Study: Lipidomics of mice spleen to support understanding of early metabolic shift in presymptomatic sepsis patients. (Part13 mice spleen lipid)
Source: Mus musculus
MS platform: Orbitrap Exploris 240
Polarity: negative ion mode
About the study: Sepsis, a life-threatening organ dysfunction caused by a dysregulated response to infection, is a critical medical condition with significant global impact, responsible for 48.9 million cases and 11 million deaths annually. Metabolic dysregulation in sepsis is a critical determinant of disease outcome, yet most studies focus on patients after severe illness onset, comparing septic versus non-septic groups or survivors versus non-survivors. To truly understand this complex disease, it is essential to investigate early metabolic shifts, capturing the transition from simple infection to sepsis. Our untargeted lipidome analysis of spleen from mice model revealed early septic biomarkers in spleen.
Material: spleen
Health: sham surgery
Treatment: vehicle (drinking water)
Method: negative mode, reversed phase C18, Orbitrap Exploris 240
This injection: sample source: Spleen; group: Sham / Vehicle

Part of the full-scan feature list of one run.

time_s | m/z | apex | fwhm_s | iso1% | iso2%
791 | 223.028 | 2.0e7 | 4 | - | -
791 | 203.074 | 8.8e5 | 4 | - | -
792 | 1099.271 | 7.7e7 | 4 | 102 | 103
792 | 239.060 | 2.3e7 | 4 | - | -
792 | 313.078 | 8.4e6 | 4 | 19 | 13
792 | 1091.241 | 7.8e6 | 5 | 81 | 50
792 | 202.079 | 6.6e6 | 4 | 10 | -
792 | 1089.242 | 6.5e6 | 5 | 108 | -
792 | 1169.236 | 5.5e6 | 5 | 97 | 91
792 | 1071.167 | 4.0e6 | 5 | 94 | 92
792 | 387.097 | 3.5e6 | 4 | - | -
792 | 240.059 | 3.3e6 | 3 | 12 | -
792 | 1116.272 | 3.0e6 | 5 | 105 | -
792 | 241.056 | 2.2e6 | 3 | - | -
792 | 224.027 | 2.2e6 | 4 | - | -
792 | 1115.211 | 2.0e6 | 4 | 57 | 70
792 | 225.025 | 2.0e6 | 3 | - | -
792 | 1167.258 | 1.8e6 | 5 | 111 | -
792 | 203.087 | 1.6e6 | 5 | - | -
792 | 388.097 | 1.6e6 | 4 | - | -
792 | 297.047 | 1.4e6 | 4 | - | -
792 | 965.195 | 2.3e7 | 4 | - | -
792 | 966.195 | 2.3e7 | 3 | 92 | 54
792 | 875.145 | 8.5e6 | 4 | 86 | 85
792 | 1180.126 | 3.0e6 | 7 | - | -
792 | 803.105 | 2.1e6 | 3 | 57 | 48
792 | 812.541 | 1.2e6 | 4 | 40 | -
792 | 1126.268 | 1.1e6 | 5 | 73 | -
792 | 1030.159 | 1.1e6 | 3 | 36 | -
792 | 1198.190 | 9.5e5 | 6 | 101 | -
793 | 744.554 | 5.8e6 | 5 | 48 | 14
793 | 1190.158 | 2.3e6 | 8 | 82 | 62
793 | 894.156 | 1.5e6 | 5 | 88 | 45
793 | 893.155 | 1.4e6 | 7 | - | -
794 | 1188.159 | 2.0e6 | 7 | - | -
794 | 1001.171 | 1.3e6 | 9 | 90 | 108
796 | 1011.200 | 2.6e6 | 7 | 91 | 92
796 | 778.575 | 1.4e6 | 5 | 50 | 16
797 | 206.973 | 1.3e6 | 23 | - | -
798 | 1079.188 | 1.9e6 | 8 | 99 | -
798 | 1082.186 | 1.1e6 | 8 | 52 | -
798 | 1030.188 | 9.0e5 | 3 | 63 | 37
799 | 852.656 | 1.6e6 | 5 | 56 | 18
804 | 1014.199 | 3.2e6 | 7 | - | -
805 | 1025.161 | 2.0e7 | 5 | 96 | 96
805 | 778.575 | 7.1e6 | 4 | 43 | 17
805 | 1140.154 | 3.1e6 | 5 | 101 | 62
805 | 1139.154 | 2.6e6 | 5 | - | -
805 | 1063.137 | 1.5e6 | 5 | 75 | 66
805 | 1088.157 | 1.4e6 | 6 | 84 | 84
805 | 1061.138 | 1.2e6 | 5 | 96 | -
805 | 846.562 | 1.0e6 | 4 | 52 | -
805 | 1086.129 | 9.2e5 | 9 | - | -
806 | 951.233 | 3.8e6 | 4 | 81 | 67
807 | 1011.200 | 6.4e6 | 7 | 91 | 90
807 | 1015.198 | 1.8e6 | 7 | 49 | 20
809 | 1092.058 | 1.3e6 | 3 | 73 | 65
810 | 965.195 | 2.7e7 | 4 | 92 | 86
810 | 875.145 | 9.4e6 | 4 | 80 | 75
810 | 1079.188 | 5.4e6 | 6 | 96 | 105
810 | 1003.170 | 4.9e6 | 5 | 65 | 49
810 | 1001.171 | 3.9e6 | 5 | 90 | -
810 | 1028.184 | 2.7e6 | 4 | 87 | 97
810 | 1102.088 | 2.3e6 | 4 | 62 | 50
810 | 879.142 | 2.1e6 | 4 | - | -
810 | 1100.089 | 1.9e6 | 5 | 103 | -
810 | 1090.060 | 1.1e6 | 3 | 70 | -
810 | 894.156 | 1.0e6 | 4 | 87 | 68
810 | 1153.188 | 9.4e5 | 5 | 63 | -
811 | 780.590 | 1.7e6 | 4 | 53 | 16
812 | 905.228 | 1.7e6 | 3 | 91 | 76
812 | 743.139 | 1.2e6 | 3 | 67 | -
812 | 951.234 | 2.2e7 | 4 | 86 | 79
812 | 1019.221 | 5.1e6 | 3 | 94 | 81
812 | 943.204 | 3.8e6 | 3 | 61 | 46
812 | 941.205 | 3.2e6 | 3 | 91 | -
812 | 815.178 | 1.9e6 | 4 | 77 | 71
812 | 593.122 | 1.0e6 | 3 | - | -
814 | 728.560 | 1.4e6 | 6 | 43 | 16
814 | 1120.144 | 1.3e6 | 3 | 75 | 60
814 | 1110.118 | 9.2e5 | 3 | - | -
814 | 1118.144 | 8.7e5 | 3 | 92 | -
814 | 803.106 | 1.8e6 | 5 | 80 | 73
814 | 1109.249 | 1.7e6 | 3 | 83 | 86
815 | 965.195 | 2.7e7 | 5 | 94 | 89
815 | 875.145 | 9.7e6 | 4 | - | -
815 | 876.145 | 9.1e6 | 4 | 83 | 46
815 | 893.155 | 1.6e6 | 3 | 81 | 78
816 | 1011.200 | 7.9e6 | 3 | 89 | 78
816 | 778.575 | 2.1e6 | 4 | 52 | -
816 | 857.675 | 2.5e7 | 5 | 57 | 15
816 | 925.662 | 3.6e6 | 5 | 55 | 17
816 | 1192.280 | 3.0e6 | 4 | 66 | 39
816 | 847.646 | 1.3e6 | 5 | 50 | 33
817 | 1173.290 | 7.9e7 | 3 | 112 | -
817 | 223.028 | 2.5e7 | 4 | - | -
817 | 239.060 | 2.4e7 | 3 | - | -
817 | 313.078 | 1.3e7 | 3 | 20 | 14
817 | 1165.260 | 6.3e6 | 4 | 79 | 57
817 | 202.079 | 5.5e6 | 5 | 12 | -
817 | 1243.263 | 5.3e6 | 5 | 88 | 92
817 | 1163.263 | 4.3e6 | 4 | 116 | -
817 | 240.059 | 3.4e6 | 3 | - | -
817 | 224.027 | 3.1e6 | 4 | - | -
817 | 1241.276 | 2.9e6 | 4 | 120 | -
817 | 241.056 | 2.7e6 | 3 | - | -
817 | 297.047 | 2.6e6 | 4 | 27 | 15
817 | 225.025 | 2.5e6 | 3 | - | -
817 | 1190.281 | 2.4e6 | 4 | 105 | -
817 | 387.097 | 2.1e6 | 4 | 36 | -
817 | 203.087 | 1.8e6 | 4 | - | -
817 | 1201.286 | 1.3e6 | 4 | 59 | 41
817 | 993.650 | 1.3e6 | 5 | 45 | -
817 | 1199.286 | 1.1e6 | 4 | 101 | -
817 | 822.600 | 9.9e5 | 4 | 61 | -
818 | 1176.182 | 2.5e6 | 8 | 117 | 81
818 | 1175.183 | 1.8e6 | 10 | - | -
818 | 1085.127 | 1.4e6 | 6 | 93 | 82
818 | 831.659 | 7.3e6 | 4 | 49 | 12
818 | 815.178 | 6.4e6 | 3 | 75 | 63
818 | 743.139 | 4.4e6 | 3 | 74 | 51
818 | 1272.208 | 1.5e6 | 5 | 103 | 103
818 | 1262.179 | 1.4e6 | 7 | 115 | -
818 | 899.646 | 1.2e6 | 5 | 49 | -
818 | 906.229 | 1.1e6 | 4 | 78 | -
819 | 1115.211 | 7.6e6 | 8 | 111 | 108
819 | 1025.161 | 4.9e6 | 8 | 100 | 97
819 | 1254.147 | 1.0e6 | 8 | 83 | 57
819 | 593.122 | 9.1e5 | 5 | - | -
820 | 1229.205 | 1.1e6 | 5 | 122 | -
821 | 206.973 | 1.4e6 | 16 | 7 | -
826 | 905.228 | 5.5e6 | 4 | 85 | 76
826 | 593.122 | 5.4e6 | 4 | 53 | 38
826 | 1019.221 | 3.6e6 | 4 | 94 | 80
826 | 941.205 | 2.8e6 | 5 | 84 | 99
826 | 1026.162 | 2.7e6 | 4 | - | -
826 | 639.128 | 2.0e6 | 4 | 46 | 41
826 | 743.139 | 1.8e6 | 5 | 73 | 60
826 | 968.224 | 1.8e6 | 5 | 89 | 83
827 | 815.178 | 8.8e6 | 4 | 82 | 69
827 | 1218.135 | 1.6e6 | 3 | 109 | 72
827 | 1217.134 | 1.2e6 | 9 | - | -
830 | 638.573 | 1.4e6 | 4 | 46 | 10
831 | 854.672 | 8.1e6 | 3 | 56 | 18
831 | 965.195 | 4.7e6 | 3 | - | -
831 | 966.195 | 4.7e6 | 3 | 85 | 51
831 | 844.643 | 2.2e6 | 4 | 67 | 52
831 | 1055.245 | 1.9e6 | 3 | 106 | 104
831 | 922.659 | 1.8e6 | 3 | 55 | 15
831 | 875.145 | 1.5e6 | 3 | 81 | 67
831 | 1235.144 | 1.4e6 | 3 | 112 | 109
831 | 1169.237 | 1.2e6 | 4 | 112 | 107
831 | 871.662 | 9.8e5 | 3 | 54 | 21
831 | 859.690 | 9.6e5 | 5 | 56 | 19
832 | 828.656 | 2.8e6 | 5 | 49 | 15
833 | 758.591 | 1.2e6 | 3 | 48 | -
834 | 680.575 | 2.8e6 | 3 | 52 | 39
834 | 707.594 | 2.0e6 | 3 | 49 | 11
835 | 690.604 | 8.0e6 | 4 | 46 | 13
835 | 1338.195 | 1.6e6 | 6 | 92 | 62
835 | 1336.198 | 1.0e6 | 6 | - | -
835 | 664.588 | 8.5e5 | 4 | 44 | -
836 | 1247.309 | 5.1e7 | 3 | 120 | -
836 | 223.028 | 1.4e7 | 3 | - | -
836 | 313.078 | 1.0e7 | 3 | 24 | 14
836 | 239.060 | 9.5e6 | 3 | - | -
836 | 743.139 | 8.2e6 | 4 | 69 | 61
836 | 1239.279 | 7.2e6 | 3 | 75 | 60
836 | 1055.245 | 6.7e6 | 4 | 99 | 91
836 | 966.195 | 6.6e6 | 4 | 95 | 56
836 | 965.195 | 6.5e6 | 4 | - | -
836 | 1238.281 | 5.1e6 | 3 | - | -
836 | 1317.279 | 4.3e6 | 5 | 78 | 76
836 | 1237.280 | 4.0e6 | 4 | - | -
836 | 202.079 | 3.5e6 | 4 | 14 | -
836 | 1264.298 | 2.8e6 | 5 | 105 | -
836 | 297.047 | 2.5e6 | 3 | 17 | 17
836 | 1316.297 | 2.2e6 | 5 | - | -
836 | 224.027 | 1.7e6 | 3 | 15 | -
836 | 1315.294 | 1.6e6 | 4 | - | -
836 | 225.025 | 1.5e6 | 3 | - | -
836 | 387.097 | 1.4e6 | 3 | 37 | 11
836 | 240.059 | 1.4e6 | 3 | - | -
836 | 875.145 | 1.4e6 | 4 | - | -
836 | 876.145 | 1.3e6 | 4 | 79 | 46
836 | 1326.170 | 1.1e6 | 5 | 104 | -
836 | 203.087 | 1.1e6 | 3 | - | -
836 | 241.056 | 9.9e5 | 3 | - | -
837 | 1025.161 | 5.7e6 | 4 | 85 | 88
837 | 567.088 | 2.0e6 | 3 | 42 | 37
837 | 1328.167 | 1.8e6 | 6 | 81 | 70
837 | 1097.202 | 1.0e6 | 4 | 94 | 87
837 | 1115.212 | 9.7e6 | 5 | 111 | 106
837 | 845.675 | 1.8e6 | 4 | 61 | 17
837 | 1337.197 | 1.2e6 | 7 | - | -
838 | 1204.177 | 9.8e5 | 5 | 92 | 62
839 | 1194.160 | 8.5e5 | 3 | 87 | 71
842 | 1086.129 | 2.1e6 | 5 | 95 | 60
842 | 1085.128 | 1.8e6 | 8 | - | -
842 | 461.116 | 1.8e6 | 3 | 38 | 23
842 | 1157.167 | 1.4e6 | 8 | 91 | 91
843 | 1055.245 | 4.9e6 | 4 | 98 | 96
843 | 1169.237 | 1.9e6 | 5 | 102 | 99
843 | 1093.220 | 1.6e6 | 5 | 65 | 50
843 | 1091.221 | 1.3e6 | 5 | 96 | -
847 | 1026.162 | 3.1e6 | 7 | 92 | 58
847 | 1025.162 | 3.0e6 | 5 | - | -
847 | 1119.210 | 1.3e6 | 6 | 51 | -
849 | 1086.129 | 1.6e6 | 4 | 99 | 68
849 | 1085.128 | 1.4e6 | 4 | - | -
849 | 842.672 | 1.3e6 | 4 | 52 | 14
850 | 1205.261 | 1.3e6 | 11 | 113 | -
852 | 1402.184 | 1.5e6 | 5 | 89 | 73
852 | 1401.184 | 9.7e5 | 5 | - | -
852 | 1321.328 | 3.9e7 | 3 | 124 | -
852 | 223.028 | 1.3e7 | 3 | - | -
852 | 239.060 | 6.2e6 | 3 | - | -
852 | 313.078 | 6.0e6 | 3 | 22 | 15
852 | 1313.298 | 5.7e6 | 3 | 85 | 65
852 | 1391.302 | 3.6e6 | 4 | 97 | 84
852 | 1311.298 | 3.2e6 | 3 | 126 | -
852 | 202.079 | 2.5e6 | 4 | 13 | -
852 | 1338.319 | 2.1e6 | 4 | 124 | -
852 | 224.027 | 1.7e6 | 3 | 8 | -
852 | 1389.314 | 1.5e6 | 5 | 136 | -
852 | 387.097 | 1.4e6 | 3 | 29 | 19
852 | 225.025 | 1.2e6 | 3 | - | -
852 | 743.139 | 1.2e6 | 5 | 75 | 53
852 | 240.059 | 1.0e6 | 3 | 11 | -
853 | 859.690 | 6.1e6 | 5 | 53 | 16
853 | 297.047 | 1.7e6 | 3 | - | -
853 | 1410.216 | 9.7e5 | 6 | 114 | -
854 | 927.677 | 1.3e6 | 5 | 51 | 19
856 | 1158.168 | 1.2e6 | 5 | 99 | 69
856 | 1157.167 | 9.7e5 | 5 | - | -
856 | 1251.215 | 8.4e5 | 7 | - | -
859 | 1268.178 | 8.4e5 | 4 | 90 | 73
863 | 692.619 | 1.6e7 | 4 | 48 | 12
863 | 682.591 | 6.0e6 | 4 | 52 | 38
863 | 709.610 | 4.3e6 | 4 | 46 | 11
863 | 760.607 | 3.1e6 | 4 | 43 | 10
863 | 705.597 | 1.1e6 | 4 | 49 | 17
864 | 856.688 | 4.1e6 | 4 | 53 | 17
864 | 666.604 | 2.8e6 | 4 | 47 | 12
864 | 846.659 | 1.2e6 | 3 | 60 | 42
864 | 924.675 | 9.5e5 | 4 | 50 | 13
864 | 656.575 | 9.4e5 | 4 | 49 | 37
867 | 1465.322 | 2.2e6 | 5 | 114 | 98
867 | 1217.134 | 1.2e6 | 10 | 91 | 108
867 | 1478.204 | 1.1e6 | 6 | - | -
867 | 1395.347 | 2.2e7 | 3 | 135 | -
867 | 223.028 | 1.0e7 | 3 | - | -
867 | 239.060 | 5.1e6 | 3 | - | -
867 | 313.078 | 2.6e6 | 4 | 22 | 15
867 | 1385.319 | 2.5e6 | 4 | 126 | -
867 | 1413.337 | 2.3e6 | 4 | 104 | 83
867 | 1412.335 | 1.6e6 | 4 | - | -
867 | 202.079 | 1.5e6 | 4 | 11 | -
867 | 224.027 | 1.4e6 | 3 | 10 | 8
867 | 1463.332 | 1.1e6 | 4 | 117 | -
867 | 297.047 | 1.0e6 | 3 | 23 | 16
867 | 225.025 | 1.0e6 | 4 | - | -
869 | 1476.206 | 1.2e6 | 6 | 87 | -
875 | 1158.168 | 1.1e6 | 11 | - | -
876 | 1342.197 | 9.4e5 | 4 | 84 | 78
880 | 680.620 | 9.9e5 | 4 | 43 | 13
881 | 1469.367 | 1.2e7 | 3 | 145 | -
881 | 223.028 | 6.8e6 | 3 | - | -
881 | 239.060 | 2.9e6 | 3 | - | -
881 | 313.078 | 1.6e6 | 3 | 22 | 18
881 | 1459.337 | 1.6e6 | 3 | 131 | -
881 | 1486.354 | 1.1e6 | 5 | 131 | -
881 | 202.079 | 9.7e5 | 5 | 10 | -
890 | 1187.251 | 9.8e5 | 6 | 107 | -
892 | 1157.168 | 1.5e6 | 6 | 104 | -
893 | 223.028 | 4.0e6 | 4 | - | -
893 | 1247.218 | 1.3e6 | 31 | 115 | -
893 | 239.060 | 1.1e6 | 4 | - | -
894 | 694.635 | 2.7e6 | 4 | 47 | 13
894 | 684.607 | 9.0e5 | 4 | 44 | 39
904 | 223.028 | 2.8e6 | 3 | - | -
913 | 1447.965 | 2.3e6 | 5 | 91 | 44
915 | 223.028 | 2.0e6 | 4 | - | -
925 | 223.028 | 1.2e6 | 4 | - | -
927 | 1449.980 | 1.6e6 | 5 | 91 | 41
1260 | 202.079 | 1.0e6 | 10 | 10 | -
1261 | 235.926 | 9.0e5 | 10 | - | -
1262 | 248.960 | 2.2e6 | 8 | 7 | -
1262 | 316.948 | 1.9e6 | 8 | - | -
1262 | 384.935 | 1.4e6 | 7 | 8 | -
1262 | 452.923 | 1.4e6 | 7 | 9 | 3
1262 | 588.897 | 1.3e6 | 7 | 13 | 6
1262 | 520.910 | 1.3e6 | 7 | 11 | 4
1262 | 362.941 | 1.3e6 | 7 | 18 | 15
1262 | 656.885 | 8.6e5 | 6 | 14 | 5
1263 | 226.966 | 9.2e5 | 11 | 15 | 17
1289 | 235.926 | 1.0e6 | 3 | 5 | -
1289 | 249.978 | 9.8e5 | 3 | 9 | -
